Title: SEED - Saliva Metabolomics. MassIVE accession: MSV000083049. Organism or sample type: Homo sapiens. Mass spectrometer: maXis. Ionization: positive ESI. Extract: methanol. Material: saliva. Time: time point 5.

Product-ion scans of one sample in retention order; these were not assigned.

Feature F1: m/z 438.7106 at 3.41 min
m/z: 110.071,136.075,120.080,165.054,231.123,239.112,70.066,119.049,182.081,123.043,267.106,129.103,194.091,235.118,91.054,195.112,321.165,111.073
Intensity: 100,53,47,29,24,16,16,14,14,13,13,11,11,8,8,8,8,7

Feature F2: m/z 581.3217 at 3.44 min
m/z: 279.132,261.162,309.688,327.212,110.071,280.135,214.129,70.065,310.191,197.101,213.138,247.165,358.214,120.080,295.689,195.112,299.218,529.311
Intensity: 100,36,33,26,17,16,15,15,14,12,11,11,10,10,9,9,8,7

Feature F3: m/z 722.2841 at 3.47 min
m/z: 136.075,248.086,133.060,336.119,231.062,279.093,411.151,137.079,249.160,213.049,251.099,202.081,230.076,86.095,273.089,250.116,394.124,422.163
Intensity: 100,61,41,39,34,29,22,17,16,15,14,12,12,10,10,9,9,9

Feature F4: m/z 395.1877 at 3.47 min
m/z: 110.071,120.080,231.122,225.096,201.121,70.065,176.115,129.101,111.074,239.112,235.118,112.086,194.091,277.138,152.082,197.101,93.044,86.095
Intensity: 100,30,23,14,11,9,8,7,7,7,7,6,6,6,5,5,5,4

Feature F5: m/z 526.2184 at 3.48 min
m/z: 136.075,165.053,182.080,86.096,137.079,250.118,123.044,127.050,290.112,202.081,221.091,147.042,145.060,422.163,119.048,251.102,291.098,233.092
Intensity: 100,29,21,10,7,6,6,5,5,5,5,5,5,5,4,4,4,4

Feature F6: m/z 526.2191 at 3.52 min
m/z: 136.075,86.096,129.100,182.081,197.128,215.138,165.053,336.119,203.101,120.080,226.119,147.043,137.076,422.165,251.101,199.071,221.094,110.072
Intensity: 100,18,14,13,10,9,9,9,9,8,8,8,7,7,7,7,7,6

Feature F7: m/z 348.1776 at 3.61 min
m/z: 110.071,120.080,231.122,136.076,83.060,129.102,176.116,91.053,119.047,121.084,251.150,152.080,176.079,93.042,112.086,239.114,70.065,225.099
Intensity: 100,28,19,17,12,10,9,8,8,6,6,6,6,6,5,5,5,5

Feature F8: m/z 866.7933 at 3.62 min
m/z: 501.270,226.118,779.411,70.065,101.071,279.168,155.080,166.086,120.080,437.242,110.070,779.075,126.055,86.096,195.112,211.143,613.825,698.257
Intensity: 100,100,82,81,80,78,69,65,65,64,64,62,60,57,56,56,53,50

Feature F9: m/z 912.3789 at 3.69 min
m/z: 155.081,226.117,127.085,211.142,310.211,455.176,727.379,110.071,126.053,101.070,727.040,183.149,84.044,415.252,70.064,283.139,380.191,257.123
Intensity: 100,85,81,80,80,78,71,68,67,63,63,61,54,54,53,52,52,47

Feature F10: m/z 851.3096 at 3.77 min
m/z: 229.153,802.815,803.313,805.826,230.156,639.206,806.322,805.330,803.816,802.317,640.205,455.174,70.065,350.204,807.320,340.146,806.831,136.074
Intensity: 100,23,19,15,11,10,9,9,7,5,5,4,4,4,4,3,3,3

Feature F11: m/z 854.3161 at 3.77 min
m/z: 229.153,802.813,805.821,806.321,803.312,230.156,851.802,852.301,639.206,803.814,806.823,639.706,852.807,807.323,350.203,455.175,477.157,70.065
Intensity: 100,22,21,16,15,14,13,10,10,7,6,6,6,4,3,3,3,3

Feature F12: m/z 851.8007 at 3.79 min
m/z: 229.153,805.821,802.812,803.314,230.157,806.323,639.206,851.801,803.815,639.707,806.822,70.065,455.174,807.321,328.222,350.204,688.742,245.075
Intensity: 100,22,19,15,13,13,11,9,8,6,5,4,4,3,3,3,3,3

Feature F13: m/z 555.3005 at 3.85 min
m/z: 235.118,86.096,215.138,207.123,136.075,203.138,398.180,459.233,110.071,477.243,166.059,431.235,236.121,197.127,552.254,370.187,243.133,449.249
Intensity: 100,64,34,33,30,29,24,22,20,20,15,14,13,12,11,10,9,9

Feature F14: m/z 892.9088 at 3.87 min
m/z: 429.268,582.248,697.273,796.340,453.207,245.184,516.301,430.273,339.165,698.276,185.091,244.091,359.118,244.128,298.174,86.096,680.252,280.164
Intensity: 100,61,53,39,38,35,33,30,29,28,27,27,25,24,24,22,22,21

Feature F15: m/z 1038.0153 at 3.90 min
m/z: 292.128,226.118,136.075,293.112,310.138,661.353,661.017,595.646,389.180,595.981,182.080,661.686,826.370,420.185,893.466,892.962,421.173,101.070
Intensity: 100,76,73,71,69,59,57,54,54,53,50,47,39,38,33,28,28,27

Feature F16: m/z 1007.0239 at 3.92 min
m/z: 1007.023,585.300,263.138,586.300,323.171,875.455,244.129,226.117,268.140,932.989,878.419,875.960,933.494,1005.465,264.140,861.961,861.459,325.160
Intensity: 100,9,5,3,2,1,1,1,1,1,1,1,1,1,1,1,1,1

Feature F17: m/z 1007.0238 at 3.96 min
m/z: 1007.026,389.180,136.075,226.117,614.288,292.128,826.369,862.399,355.159,310.138,517.241,293.114,827.369,585.298,666.283,198.123,863.407,420.184
Intensity: 100,35,31,30,26,26,25,22,22,18,14,14,11,11,10,9,9,8

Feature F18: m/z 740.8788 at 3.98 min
m/z: 225.097,740.879,268.164,470.296,235.118,155.081,614.290,501.206,372.166,197.103,208.071,110.071,424.703,166.061,398.181,640.310,583.273,207.123
Intensity: 100,33,29,28,24,23,22,21,20,19,18,17,14,12,11,11,10,9

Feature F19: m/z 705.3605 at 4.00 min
m/z: 225.097,399.258,705.359,155.081,235.117,372.165,197.102,110.071,614.290,268.164,501.206,208.071,424.703,226.100,400.262,136.075,562.319,166.061
Intensity: 100,42,34,33,28,28,24,23,23,22,21,18,14,13,12,12,12,11

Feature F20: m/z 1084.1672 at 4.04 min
m/z: 826.369,389.180,292.128,136.075,226.118,1082.489,355.160,614.291,310.137,886.368,293.115,211.143,183.149,517.239,420.188,645.299,827.374,565.294
Intensity: 100,85,80,78,76,69,68,62,59,46,38,37,36,34,33,33,32,31

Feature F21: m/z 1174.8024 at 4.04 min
m/z: 548.229,1043.450,310.211,433.203,1043.949,211.143,808.380,661.312,583.232,832.306,888.850,304.159,889.351,698.259,175.118,832.809,1044.453,183.148
Intensity: 100,60,57,53,51,50,46,45,44,44,41,40,38,35,35,35,32,30

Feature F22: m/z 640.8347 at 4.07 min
m/z: 263.138,333.061,533.308,70.065,323.170,264.139,212.139,585.297,505.312,136.075,110.071,233.126,534.308,252.133,436.252,159.090,226.118,586.301
Intensity: 100,31,21,18,17,16,15,14,12,12,11,10,9,9,9,9,8,7

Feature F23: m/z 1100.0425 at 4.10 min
m/z: 267.133,136.075,661.354,661.017,166.085,226.119,595.642,595.982,661.687,389.179,903.807,892.966,779.405,893.468,265.116,292.126,596.313,120.081
Intensity: 100,98,62,49,46,34,34,34,33,33,28,28,27,27,26,26,26,25

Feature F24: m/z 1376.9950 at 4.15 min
m/z: 856.434,856.932,758.374,857.435,1220.610,758.875,1221.109,1034.015,1220.112,1377.005,759.374,1074.480,1033.503,1333.169,1034.512,267.132,1075.482,1221.609
Intensity: 100,77,55,49,48,35,33,28,27,27,27,25,21,17,17,16,16,16

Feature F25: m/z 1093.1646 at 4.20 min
m/z: 226.116,136.074,862.397,389.177,267.130,614.285,355.156,666.275,517.232,863.400,1074.475,292.125,265.115,1075.473,728.352,233.126,565.289,645.295
Intensity: 100,85,81,80,79,59,58,47,33,30,30,29,28,26,26,25,24,24

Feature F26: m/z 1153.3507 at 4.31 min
m/z: 279.132,280.136,1080.071,544.275,1079.566,835.431,1080.580,982.518,818.088,983.019,836.437,875.458,662.361,885.971,641.324,836.943,167.116,850.446
Intensity: 100,17,14,9,8,8,8,7,7,6,6,6,6,5,5,5,5,5

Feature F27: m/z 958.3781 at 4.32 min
m/z: 458.237,430.242,126.055,331.175,195.111,438.232,318.143,212.102,729.389,359.170,116.070,459.239,845.432,614.325,535.284,741.869,845.681,751.366
Intensity: 100,93,71,67,45,37,34,34,33,30,29,28,26,25,24,24,24,24

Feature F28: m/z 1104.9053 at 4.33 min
m/z: 376.185,473.238,667.341,861.445,570.290,279.133,862.448,474.241,818.089,668.345,571.294,714.375,377.188,195.112,850.442,818.425,875.960,817.757
Intensity: 100,96,61,58,57,33,28,23,22,21,20,18,18,15,15,13,13,13

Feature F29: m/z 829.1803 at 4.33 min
m/z: 376.186,473.239,714.376,667.341,279.133,714.875,570.286,195.112,302.146,217.132,323.170,715.377,70.065,668.345,136.075,129.101,126.054,474.241
Intensity: 100,83,71,62,60,51,46,46,42,40,35,35,33,29,27,26,25,25

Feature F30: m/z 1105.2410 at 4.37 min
m/z: 473.237,376.183,570.288,667.340,861.449,862.448,279.133,668.345,474.242,571.297,818.092,217.136,875.961,714.371,875.455,195.111,1105.238,377.187
Intensity: 100,97,66,54,52,37,28,26,25,24,18,17,17,16,16,16,14,14
